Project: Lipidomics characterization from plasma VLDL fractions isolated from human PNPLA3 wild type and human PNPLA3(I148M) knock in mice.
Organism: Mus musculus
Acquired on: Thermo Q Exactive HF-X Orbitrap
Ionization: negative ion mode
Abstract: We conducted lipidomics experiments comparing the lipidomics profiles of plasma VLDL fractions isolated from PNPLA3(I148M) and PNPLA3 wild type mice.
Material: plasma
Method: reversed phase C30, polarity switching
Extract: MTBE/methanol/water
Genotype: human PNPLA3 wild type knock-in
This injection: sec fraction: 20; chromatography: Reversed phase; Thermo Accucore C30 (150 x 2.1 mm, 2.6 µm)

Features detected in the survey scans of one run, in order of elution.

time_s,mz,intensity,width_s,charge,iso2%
709,616.8698,7.8e4,10,-,-
709,280.0896,6.3e4,7,-,-
709,248.7295,1.6e5,11,-,-
709,230.0416,7.3e4,7,-,-
709,290.1197,6.5e4,7,-,-
710,249.2139,1.2e5,11,-,-
710,325.1845,9.9e4,47,-,-
711,384.9485,8.1e4,100,-,-
711,610.8429,5.8e4,7,-,-
712,212.9650,6.5e4,31,-,-
713,226.9657,1.3e5,42,-,-
713,248.8286,1.0e5,66,-,-
713,355.0873,7.9e4,20,-,-
713,726.6455,7.4e4,10,-,-
714,552.9427,8.5e4,39,-,-
715,642.8074,6.5e4,40,-,-
715,397.3691,6.3e4,10,-,-
715,483.4427,6.0e4,17,-,-
715,634.8811,5.8e4,23,-,-
717,249.9638,8.6e4,6,-,-
717,249.1169,8.8e4,19,-,-
717,304.9144,8.4e4,17,-,-
717,800.5473,7.2e4,7,-,-
718,582.9091,6.8e4,16,-,-
718,453.4324,6.2e4,4,-,-
720,249.9637,1.3e5,11,-,-
720,652.8292,9.8e4,15,-,-
720,285.9093,7.2e4,11,-,-
721,654.8262,1.6e5,18,-,-
722,237.0757,6.5e4,17,-,-
723,812.6292,1.0e5,21,-,-
724,294.9540,9.6e4,32,-,-
724,624.8601,9.2e4,8,-,-
724,756.9467,7.9e4,11,-,-
724,393.9438,6.6e4,13,-,-
724,243.0605,8.7e4,28,-,-
724,325.1847,8.6e4,5,-,-
724,346.9976,6.4e4,13,-,-
724,403.0937,5.7e4,8,-,-
725,732.6273,9.8e4,27,-,-
725,247.7949,8.6e4,42,-,-
725,290.1195,8.4e4,6,-,-
725,576.8828,6.1e4,5,-,-
726,656.8232,1.4e5,34,-,-
726,250.1604,9.5e4,30,-,-
726,230.0415,6.3e4,12,-,-
727,399.9599,5.8e4,8,-,-
728,640.8107,1.1e5,15,-,-
728,376.0682,8.3e4,5,-,-
728,590.8985,8.2e4,13,-,-
728,610.8429,7.8e4,10,-,-
729,838.9495,9.3e4,15,-,-
729,280.0900,7.7e4,17,-,-
729,249.2188,7.2e4,10,-,-
729,362.8763,7.0e4,13,-,-
730,311.1691,1.0e5,21,-,-
730,231.0485,7.4e4,13,-,-
731,540.9247,9.4e4,13,-,-
731,550.9458,8.3e4,15,-,-
731,582.8827,6.9e4,11,-,-
731,748.6096,6.2e4,12,-,-
732,753.5436,1.7e5,10,1,-
732,918.5505,1.4e5,6,1,-
732,262.9896,1.1e5,19,-,-
732,453.4322,1.0e5,19,-,-
732,481.4637,9.4e4,22,-,-
732,576.8164,9.3e4,14,-,-
732,397.3692,8.3e4,36,-,-
732,245.9891,1.1e5,180,-,-
732,727.6018,1.1e5,19,-,-
732,301.5246,7.3e4,12,-,-
732,271.0161,7.1e4,4,-,-
733,470.9137,1.9e5,15,-,-
733,422.9368,1.2e5,15,-,-
733,469.9460,1.2e5,15,-,-
733,474.9335,1.1e5,14,-,-
733,249.1197,7.9e4,15,-,-
733,502.8816,7.2e4,4,-,-
733,299.9198,7.2e4,5,-,-
734,534.8673,2.0e5,15,-,-
734,568.8917,2.0e5,22,-,-
734,503.9072,1.6e5,15,-,-
734,358.0855,1.6e5,8,-,-
734,427.9716,1.4e5,15,-,-
734,558.8687,1.3e5,15,-,-
734,488.8622,1.1e5,12,-,-
734,430.0699,9.8e4,10,-,-
734,229.0506,9.4e4,7,-,-
735,570.8254,1.6e5,15,-,-
735,876.5778,1.6e5,10,1,-
735,526.8170,1.4e5,13,-,-
735,346.9979,1.1e5,9,-,-
735,620.7998,9.5e4,13,-,-
735,501.9101,8.9e4,11,-,-
735,524.9078,8.5e4,10,-,-
735,400.8844,8.4e4,4,-,-
735,498.9714,7.2e4,12,-,-
736,747.6136,1.9e5,35,-,-
736,342.0536,1.9e5,9,-,-
736,566.8928,1.9e5,14,-,-
736,300.0816,1.5e5,10,-,-
736,287.0695,1.5e5,6,-,-
736,538.8376,1.3e5,7,-,-
736,400.1085,1.3e5,7,-,-
736,236.1056,1.1e5,10,-,-
736,294.1795,1.1e5,15,-,-
736,438.9497,1.0e5,11,-,-
736,328.9044,9.8e4,6,-,-
736,510.8660,9.5e4,13,-,-
736,280.0900,9.5e4,26,-,-
736,399.1504,9.5e4,10,-,-
736,355.1240,9.0e4,6,-,-
736,204.9702,8.9e4,5,-,-
736,218.0780,8.8e4,13,-,-
736,221.1543,8.1e4,10,-,-
736,515.9251,7.7e4,7,-,-
737,413.0908,2.2e5,8,-,-
737,238.0081,1.8e5,12,-,-
737,443.1517,1.8e5,13,-,-
737,455.1519,1.6e5,15,-,-
737,253.1447,1.5e5,17,-,-
737,386.1300,1.4e5,15,-,-
737,517.9226,1.4e5,16,-,-
737,414.1250,1.4e5,17,-,-
737,457.1673,1.2e5,15,-,-
737,541.8624,1.1e5,12,-,-
737,372.1270,1.0e5,24,-,-
737,711.6548,8.2e4,22,-,-
737,471.1466,7.0e4,10,-,-
738,722.6170,2.2e5,11,-,-
738,918.6149,2.1e5,10,1,-
738,793.6309,2.0e5,12,-,-
738,369.1033,1.8e5,10,-,-
738,367.1352,1.6e5,19,-,-
738,519.9196,1.6e5,17,-,-
738,530.9347,1.5e5,14,-,-
738,534.9305,1.4e5,21,-,-
738,564.8958,1.4e5,15,-,-
738,1026.2557,1.3e5,5,1,-
738,454.9011,1.3e5,15,-,-
738,507.2079,1.3e5,24,-,-
738,341.1086,1.2e5,12,-,-
738,551.8838,1.2e5,13,-,-
738,496.8507,1.1e5,17,-,-
738,1025.2567,1.1e5,4,-,-
738,735.5831,1.0e5,35,-,-
738,315.0824,9.3e4,4,-,-
738,598.8575,9.0e4,14,-,-
738,385.1347,8.9e4,13,-,-
738,428.1017,8.7e4,8,-,-
738,488.9492,8.6e4,15,-,-
738,237.0757,8.3e4,4,-,-
738,383.1187,7.8e4,12,-,-
738,618.8031,6.0e4,7,-,-
738,309.1711,5.8e4,8,-,-
739,472.9108,2.2e5,17,-,-
739,532.9319,1.9e5,14,-,-
739,209.1543,1.4e5,10,-,-
739,690.9559,1.4e5,14,-,-
739,528.8143,1.4e5,14,-,-
739,844.9495,1.3e5,17,-,-
739,602.8526,1.2e5,20,-,-
739,428.9642,1.1e5,10,-,-
739,544.8527,9.4e4,14,-,-
739,865.6515,8.6e4,9,-,-
739,436.9524,8.6e4,12,-,-
739,528.4709,8.5e4,10,-,-
739,986.6020,1.1e5,7,-,-
739,528.9379,9.8e4,10,-,-
739,794.9521,8.4e4,14,-,-
739,772.6102,7.0e4,10,-,-
740,527.4674,1.5e5,16,-,-
740,542.8310,1.4e5,14,-,-
740,224.9677,1.2e5,18,-,-
740,622.7970,1.0e5,10,-,-
740,701.5857,9.9e4,22,-,-
740,473.9401,6.8e4,7,-,-
740,249.1498,6.1e4,5,-,-
741,572.8224,2.3e5,15,-,-
741,540.8336,1.5e5,17,-,-
741,434.9809,1.3e5,13,-,-
741,723.6222,1.1e5,13,-,-
741,411.3852,1.0e5,20,-,-
741,510.8911,1.0e5,15,-,-
741,407.1692,1.0e5,11,-,-
741,262.9895,9.1e4,7,-,-
741,249.1166,9.1e4,28,-,-
741,582.8443,8.9e4,10,-,-
741,420.9399,7.4e4,9,-,-
742,770.9625,1.5e5,14,-,-
742,600.8544,1.3e5,13,-,-
742,249.2139,1.2e5,16,-,-
742,524.8202,1.2e5,14,-,-
742,467.4478,1.0e5,23,-,-
742,425.4006,9.6e4,36,-,-
742,485.9586,9.1e4,15,-,-
742,502.8817,7.7e4,8,-,-
742,239.0671,6.8e4,25,-,-
742,574.7957,6.5e4,6,-,-
743,876.5242,2.3e5,8,-,-
